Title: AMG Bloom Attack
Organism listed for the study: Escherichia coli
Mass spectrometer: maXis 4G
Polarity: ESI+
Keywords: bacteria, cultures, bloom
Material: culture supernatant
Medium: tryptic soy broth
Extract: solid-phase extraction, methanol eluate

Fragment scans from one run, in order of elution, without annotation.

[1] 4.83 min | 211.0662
```
86.0652: 11
87.0594: 2
98.0237: 11
113.0269: 2
125.9392: 3
127.0392: 1
129.9387: 3
134.9453: 2
138.0767: 7
144.9094: 5
149.0550: 2
153.0021: 2
153.0215: 3
155.0959: 5
161.9487: 2
164.9491: 2
168.0187: 2
177.0685: 3
183.0894: 4
187.0833: 2
211.0662: 100
```

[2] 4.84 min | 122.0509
```
79.0244: 3
100.0110: 2
103.0195: 2
104.9148: 2
105.0307: 100
106.0348: 15
112.9313: 4
122.0516: 18
```

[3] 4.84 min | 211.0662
```
84.9264: 4
86.0665: 12
86.0914: 4
87.0627: 2
98.0232: 10
114.0422: 3
119.0181: 2
125.0276: 2
127.0393: 4
138.0756: 3
139.0745: 2
148.8496: 2
151.0143: 2
154.0202: 3
155.0904: 3
167.0925: 3
172.0415: 5
183.0824: 4
184.9536: 3
196.0644: 2
209.0498: 3
211.0657: 100
```

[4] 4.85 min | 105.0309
```
79.0240: 14
81.0062: 4
103.0176: 16
105.0313: 100
```

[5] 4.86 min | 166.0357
```
81.9963: 10
84.9287: 52
95.0525: 19
120.0366: 30
124.0009: 15
124.0399: 100
125.0306: 14
125.9409: 11
130.0140: 8
148.0364: 12
149.9232: 11
149.9883: 9
161.9420: 16
166.0367: 54
```

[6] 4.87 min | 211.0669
```
84.9300: 3
85.0529: 3
86.0464: 4
86.0641: 13
87.0677: 3
98.0235: 13
114.0474: 7
128.0053: 3
138.0735: 5
151.0199: 2
153.0009: 2
154.0169: 9
162.9493: 2
165.9895: 3
168.0103: 6
176.9944: 3
183.0352: 3
183.0843: 5
184.0876: 3
194.0429: 2
206.9387: 3
211.0666: 100
```

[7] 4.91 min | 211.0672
```
83.0302: 2
86.0657: 18
98.0220: 7
113.0656: 3
114.0513: 4
114.9765: 3
125.9725: 2
138.0741: 4
138.9866: 3
140.0929: 2
140.9938: 2
148.8421: 3
153.0092: 3
154.0166: 11
155.0956: 2
161.9428: 3
163.9464: 2
169.0142: 4
183.0818: 7
185.0953: 5
196.0142: 4
211.0671: 100
```

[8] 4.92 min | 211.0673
```
84.0023: 3
86.0395: 3
86.0663: 31
94.0178: 3
98.0249: 5
111.0512: 3
112.0651: 3
114.0529: 7
125.0202: 4
127.0400: 8
133.9661: 2
138.0726: 5
150.0094: 5
153.0094: 4
154.0155: 14
155.1022: 2
164.0476: 2
167.0971: 4
169.9909: 3
178.0021: 4
196.9133: 5
211.0664: 100
```

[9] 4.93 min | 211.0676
```
81.9953: 3
84.9170: 3
86.0376: 1
86.0663: 11
87.0616: 3
96.0045: 3
98.0257: 4
111.9856: 2
114.0505: 3
115.0536: 2
138.0742: 6
151.9771: 2
154.0167: 2
155.0989: 1
165.0743: 3
175.9324: 3
183.0833: 15
187.0848: 2
189.9896: 3
196.8481: 2
211.0669: 100
```

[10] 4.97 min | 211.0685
```
82.0344: 3
86.0650: 17
87.0685: 3
98.0252: 8
99.0204: 3
114.0365: 3
123.0761: 2
126.0306: 3
138.0695: 3
151.0231: 2
154.0183: 6
156.9716: 3
168.0142: 3
183.0837: 11
185.1030: 4
188.9974: 2
211.0675: 100
```

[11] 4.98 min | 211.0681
```
86.0655: 16
98.0307: 2
114.0564: 4
115.0476: 3
125.9593: 2
138.0789: 2
153.0109: 4
153.9944: 4
154.0170: 14
155.0052: 2
156.0909: 4
160.9197: 2
168.0288: 4
180.9690: 2
183.0563: 1
183.0856: 4
188.0376: 3
209.0527: 3
211.0675: 100
```

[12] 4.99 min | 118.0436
```
75.0185: 3
76.9021: 5
93.9179: 3
105.9972: 11
118.0435: 100
```

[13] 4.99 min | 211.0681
```
80.0187: 2
84.0482: 3
86.0654: 18
95.0153: 2
98.0243: 9
100.0386: 2
130.8769: 2
138.0822: 7
149.0169: 2
153.0123: 3
153.9889: 2
161.9229: 3
162.9957: 4
171.0757: 3
183.0828: 14
184.0758: 1
186.0140: 3
187.0073: 3
211.0681: 100
```

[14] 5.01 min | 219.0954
```
76.8926: 11
86.0689: 17
119.0392: 8
124.0666: 11
146.0223: 10
147.0282: 9
156.9567: 8
158.9998: 11
161.0352: 10
161.0750: 11
163.0512: 8
171.0553: 8
172.8937: 9
174.0351: 12
190.0317: 17
196.9089: 10
199.9250: 19
200.0280: 17
201.0392: 14
203.0437: 16
219.0966: 100
```

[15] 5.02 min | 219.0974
```
101.9269: 8
115.9574: 4
120.0375: 9
132.8406: 5
135.0676: 5
135.8721: 4
136.8788: 6
147.0300: 6
148.0325: 4
153.8840: 14
153.9153: 7
159.9980: 9
161.0722: 6
163.0280: 8
165.0100: 9
178.8861: 5
189.0679: 6
192.9444: 7
194.0181: 10
200.0436: 11
213.9045: 7
219.0950: 100
```

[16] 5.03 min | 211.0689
```
85.0487: 3
86.0644: 16
87.0668: 4
98.0209: 7
102.9358: 5
114.0503: 4
129.9303: 4
138.0801: 3
139.0776: 5
148.9578: 5
154.0218: 4
155.0199: 9
155.0954: 3
165.0592: 4
168.0150: 6
169.0129: 3
175.9966: 4
183.0818: 10
184.0759: 3
194.0368: 5
194.0549: 4
211.0694: 100
```

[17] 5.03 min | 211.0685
```
86.0657: 31
98.0271: 6
114.0495: 5
137.9845: 3
140.1002: 2
150.0679: 2
150.8884: 3
151.0530: 4
154.0220: 8
155.1003: 7
166.0649: 4
168.0095: 4
168.0798: 2
179.9187: 2
183.0871: 16
185.0659: 3
188.8895: 1
193.0326: 2
196.1310: 2
197.9432: 2
211.0695: 100
```

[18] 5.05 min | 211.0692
```
84.0123: 2
86.0656: 12
96.0450: 3
98.0254: 13
114.0477: 5
120.9398: 3
125.9296: 1
138.0796: 2
138.9914: 2
144.9906: 2
151.9815: 2
154.0222: 7
155.0964: 2
161.0083: 2
165.9430: 3
183.0870: 9
211.0683: 100
```

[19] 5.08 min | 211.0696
```
81.0398: 3
86.0655: 16
87.0690: 3
98.0273: 6
122.9441: 3
123.0742: 4
138.1347: 4
154.0191: 10
168.0187: 2
174.9223: 4
175.9403: 2
178.8257: 3
183.0844: 11
184.0870: 5
187.0535: 4
200.8972: 3
211.0688: 100
```

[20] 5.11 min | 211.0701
```
85.0004: 5
86.0649: 28
86.0919: 6
97.0714: 5
98.0174: 4
112.0517: 4
114.0449: 5
125.9992: 6
127.0285: 4
131.8834: 5
133.0161: 7
138.0780: 8
141.0184: 4
148.8921: 3
150.9446: 4
151.0180: 6
154.0226: 13
155.1010: 9
159.0565: 5
166.0660: 4
193.0286: 4
211.0705: 100
```

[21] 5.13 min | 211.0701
```
86.0657: 18
98.0252: 14
99.0283: 2
99.9431: 4
114.0503: 8
126.0394: 2
138.0750: 5
155.0792: 4
157.9698: 3
168.0607: 3
170.1555: 3
173.0282: 3
183.0860: 10
187.0026: 4
193.8812: 2
195.0090: 3
195.0711: 3
199.9123: 2
211.0693: 100
```

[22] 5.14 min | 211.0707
```
85.0312: 2
86.0661: 27
87.0681: 2
98.0227: 9
100.9576: 3
113.0692: 3
114.0529: 2
121.0603: 3
126.0334: 2
129.8947: 2
138.0729: 4
139.0810: 3
151.0564: 3
151.9903: 2
154.0178: 4
155.0852: 3
166.0618: 3
168.0267: 3
183.0874: 5
184.0872: 2
192.8900: 2
211.0718: 100
```

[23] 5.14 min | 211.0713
```
86.0538: 3
86.0688: 3
97.0313: 4
97.0544: 4
98.0257: 17
99.0291: 3
110.0327: 2
117.0120: 3
139.0772: 3
140.0300: 4
148.0299: 4
155.0988: 11
155.9984: 3
171.0558: 2
177.8943: 3
183.0852: 6
186.8699: 3
186.9296: 3
193.0693: 2
195.1056: 2
211.0714: 100
```

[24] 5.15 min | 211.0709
```
86.0086: 3
86.0658: 13
86.9333: 3
98.0258: 5
108.0269: 2
111.9867: 3
114.9549: 3
122.0411: 2
125.0258: 2
126.0334: 3
128.0261: 2
138.0803: 6
154.0154: 5
168.0180: 2
168.0594: 2
169.0347: 2
171.0561: 2
173.9170: 3
183.0307: 2
183.0851: 4
198.0083: 3
211.0706: 100
```

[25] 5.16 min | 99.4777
```
87.9738: 9
88.0757: 20
92.9202: 18
95.0210: 7
95.9766: 38
96.9778: 100
97.9747: 13
```

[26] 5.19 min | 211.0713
```
86.0665: 13
98.0249: 12
114.0492: 9
138.0780: 11
150.0816: 6
154.0169: 9
156.0222: 3
156.1078: 4
168.0789: 3
183.0671: 4
183.0850: 10
193.0624: 2
211.0704: 100
```

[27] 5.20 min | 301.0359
```
128.9401: 11
133.0360: 17
135.9235: 12
147.9607: 14
170.0840: 10
187.8898: 7
196.9463: 9
239.0079: 12
245.8391: 14
254.0276: 8
254.1052: 9
267.8066: 10
275.0573: 8
276.0775: 11
276.8499: 9
277.8159: 11
282.1841: 22
285.1903: 15
294.8076: 10
297.9893: 14
298.9587: 8
301.0397: 100
```

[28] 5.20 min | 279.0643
```
100.9575: 7
133.9256: 9
140.0206: 6
148.9716: 100
149.9753: 8
158.9259: 7
182.9442: 8
196.9352: 13
209.9060: 9
234.8963: 6
238.9949: 7
251.8679: 12
254.8118: 5
255.8100: 6
277.0572: 8
277.1205: 7
```

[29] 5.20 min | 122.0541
```
103.0211: 5
105.0334: 100
106.0350: 8
106.9768: 3
122.0552: 21
```

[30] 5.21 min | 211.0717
```
86.0667: 18
87.0678: 3
98.0200: 3
114.0536: 6
122.0220: 2
127.0346: 2
140.0964: 2
141.0285: 1
142.0558: 2
150.0129: 2
151.0242: 2
151.9899: 2
154.0143: 5
155.0283: 3
155.0960: 2
166.0654: 2
167.0949: 2
168.0182: 5
182.9993: 3
183.0862: 11
185.0988: 2
211.0708: 100
```

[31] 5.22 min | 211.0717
```
86.0653: 30
98.0260: 10
98.0437: 4
127.0433: 4
133.9194: 3
133.9652: 3
137.0669: 4
138.0784: 5
140.0975: 3
154.0261: 7
156.0232: 2
165.0587: 4
183.0861: 3
211.0716: 100
```

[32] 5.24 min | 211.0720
```
81.9981: 3
86.0657: 15
87.0706: 3
97.9972: 2
98.0262: 13
109.0292: 3
110.0211: 2
123.0468: 2
124.0382: 3
127.0419: 4
128.8815: 3
138.0791: 4
153.0815: 3
154.0258: 7
155.0159: 2
155.1057: 3
156.9724: 3
161.9510: 3
183.0854: 2
185.1184: 4
195.0497: 4
211.0730: 100
```

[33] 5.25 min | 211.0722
```
86.0664: 15
94.0324: 3
98.0266: 5
99.8859: 2
110.0204: 2
114.0532: 12
137.0126: 4
138.0412: 2
139.0828: 2
150.0162: 2
153.0091: 3
154.0211: 9
155.1049: 3
168.0183: 3
170.8935: 3
180.8620: 2
183.0872: 3
211.0728: 100
```

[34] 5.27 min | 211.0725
```
84.9992: 2
86.0656: 26
87.0671: 3
98.0249: 18
114.0235: 2
115.9255: 3
126.0267: 5
127.0449: 3
138.0808: 4
139.0372: 4
143.9577: 5
154.0223: 6
155.0328: 4
170.1339: 4
171.0545: 4
181.9854: 4
183.0861: 4
184.0901: 4
211.0728: 100
```

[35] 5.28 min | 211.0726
```
84.0048: 5
86.0671: 26
98.0207: 3
114.0542: 4
119.0218: 5
120.8696: 4
122.0137: 6
136.0099: 4
138.0808: 6
139.0877: 6
141.0320: 4
154.0209: 12
165.0836: 5
168.0811: 3
170.9007: 4
183.0861: 8
193.0156: 4
211.0725: 100
```

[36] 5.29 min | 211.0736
```
85.0015: 3
86.0686: 17
98.0268: 18
99.0292: 7
113.0347: 4
114.0484: 9
115.0535: 3
127.0448: 7
138.0522: 4
138.0755: 6
140.0968: 5
140.1204: 3
150.9855: 4
154.0181: 8
155.0313: 4
155.9958: 5
183.0870: 12
194.0489: 4
194.9279: 4
205.0091: 5
211.0737: 100
```

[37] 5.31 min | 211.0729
```
86.0657: 18
87.0733: 4
98.0265: 6
114.0529: 6
121.0469: 2
122.0431: 2
126.0827: 3
138.0041: 2
149.0724: 2
150.9951: 3
154.0232: 2
154.0481: 2
155.0302: 2
155.0962: 3
156.0162: 2
166.0359: 3
183.0838: 5
192.0361: 2
194.0504: 5
211.0739: 100
```

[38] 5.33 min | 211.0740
```
86.0135: 3
86.0681: 16
98.0294: 8
99.0156: 2
114.0565: 7
125.0293: 2
127.0307: 4
138.0613: 3
138.0838: 4
154.0272: 6
158.9789: 2
166.0687: 2
168.0157: 4
168.9138: 3
170.8931: 4
171.0566: 4
177.9195: 2
183.0811: 5
209.0617: 2
211.0718: 100
```

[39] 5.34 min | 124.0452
```
80.0226: 1
82.0371: 2
83.0324: 2
84.9156: 3
105.0339: 2
106.0380: 13
108.0067: 3
116.9280: 2
124.0454: 100
```

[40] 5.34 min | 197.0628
```
98.0276: 5
98.1053: 4
99.0315: 9
100.0414: 5
109.0633: 5
123.9972: 3
124.0734: 16
141.0923: 8
149.9033: 4
154.0213: 20
155.0232: 4
169.0818: 7
197.0628: 100
```

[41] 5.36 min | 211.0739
```
81.0102: 3
86.0668: 14
98.0253: 2
98.0574: 3
100.0348: 3
114.0552: 2
115.0148: 5
125.9247: 2
128.9078: 2
133.9910: 3
150.0084: 2
151.0156: 3
154.8910: 2
167.0605: 2
168.0223: 2
183.0889: 20
184.0865: 2
211.0736: 100
```

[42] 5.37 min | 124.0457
```
83.0328: 6
84.0172: 3
104.0259: 2
106.0376: 13
107.0450: 2
115.9275: 2
116.9308: 4
124.0450: 100
```

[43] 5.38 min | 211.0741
```
86.0681: 22
90.9441: 3
97.0339: 4
98.0257: 7
113.0339: 1
114.0516: 12
126.0478: 4
138.0838: 4
139.0859: 6
145.0300: 3
151.0372: 3
154.0256: 9
166.0716: 4
174.8396: 2
183.0297: 2
183.0878: 10
184.0930: 3
192.9550: 3
195.2381: 1
211.0747: 100
```

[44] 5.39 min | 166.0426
```
81.0138: 5
83.0311: 11
84.0166: 20
102.9353: 10
109.0397: 8
120.0405: 10
124.0449: 100
139.0412: 8
139.0745: 18
141.9766: 5
147.0130: 13
161.9469: 7
166.0441: 26
```

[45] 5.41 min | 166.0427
```
83.0329: 8
84.0529: 8
84.9372: 12
103.0199: 10
120.0354: 12
123.0335: 9
124.0459: 100
125.0327: 6
126.0309: 11
133.0002: 9
143.9491: 8
148.0369: 10
151.0251: 11
156.8922: 10
161.9523: 12
166.0431: 67
```

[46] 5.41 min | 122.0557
```
79.0277: 8
81.0037: 3
85.0772: 3
98.9083: 3
105.0337: 100
106.0354: 6
122.0549: 40
```

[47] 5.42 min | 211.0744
```
86.0708: 7
98.0288: 9
114.0550: 11
122.0454: 4
127.0555: 3
138.0803: 2
140.1018: 4
151.8927: 3
153.9867: 3
154.0208: 6
157.0892: 5
164.9308: 3
168.0249: 3
168.0869: 3
169.0174: 4
169.8883: 4
171.0443: 5
183.0914: 8
186.9273: 2
211.0744: 100
```

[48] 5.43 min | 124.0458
```
81.0318: 2
83.0330: 6
99.9134: 2
102.9082: 2
104.0240: 2
106.0378: 14
107.0252: 2
119.8961: 2
124.0452: 100
```

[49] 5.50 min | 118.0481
```
75.0353: 5
76.9027: 3
76.9161: 7
94.9138: 14
112.9701: 10
118.0484: 100
```

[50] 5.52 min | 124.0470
```
83.0350: 8
84.0339: 4
105.9323: 3
106.0396: 17
116.9338: 4
124.0457: 100
```

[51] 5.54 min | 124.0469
```
83.0346: 5
84.0230: 2
95.0317: 3
98.0286: 2
104.0264: 3
106.0352: 7
107.8773: 2
124.0465: 100
```

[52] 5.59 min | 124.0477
```
83.0298: 3
96.0356: 2
97.0464: 2
102.9382: 2
104.0283: 3
106.0391: 11
107.0400: 2
116.9351: 3
124.0480: 100
```

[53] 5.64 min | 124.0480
```
83.0361: 2
84.8964: 1
105.0355: 2
106.0397: 9
115.9284: 3
124.0478: 100
```

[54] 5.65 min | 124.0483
```
83.0362: 3
96.0135: 2
106.0412: 14
109.0265: 3
115.9288: 2
116.9359: 2
124.0490: 100
```

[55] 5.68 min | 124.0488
```
82.0157: 2
83.0316: 2
87.0171: 2
106.0396: 8
112.0061: 2
124.0483: 100
```

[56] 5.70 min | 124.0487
```
83.0370: 6
84.0182: 2
92.9154: 2
106.0388: 2
107.0403: 2
124.0477: 100
```

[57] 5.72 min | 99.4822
```
81.9356: 20
87.9774: 49
89.9747: 22
96.9817: 100
96.9994: 38
```

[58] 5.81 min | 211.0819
```
81.0096: 3
86.0696: 14
98.0321: 9
110.0377: 3
115.0501: 2
138.0882: 2
139.0888: 2
141.9312: 2
155.0444: 2
155.1110: 4
164.0588: 2
166.0709: 3
167.0294: 3
168.0333: 3
168.0713: 4
168.9026: 2
169.0501: 3
183.0941: 5
183.1174: 2
184.0980: 2
186.0832: 3
211.0823: 100
```

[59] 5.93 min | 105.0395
```
77.0156: 3
79.0241: 4
96.9839: 8
103.0251: 12
105.0402: 100
```

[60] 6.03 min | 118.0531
```
76.9128: 17
78.9635: 5
85.9181: 4
93.9348: 3
94.9169: 6
96.9138: 4
96.9813: 4
118.0526: 100
```

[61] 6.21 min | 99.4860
```
87.9817: 21
96.9830: 100
99.4861: 21
```

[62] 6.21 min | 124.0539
```
80.0322: 1
84.0603: 2
96.0554: 2
124.0552: 100
```

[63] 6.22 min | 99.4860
```
80.9575: 9
87.9792: 39
96.9875: 100
97.9812: 18
```
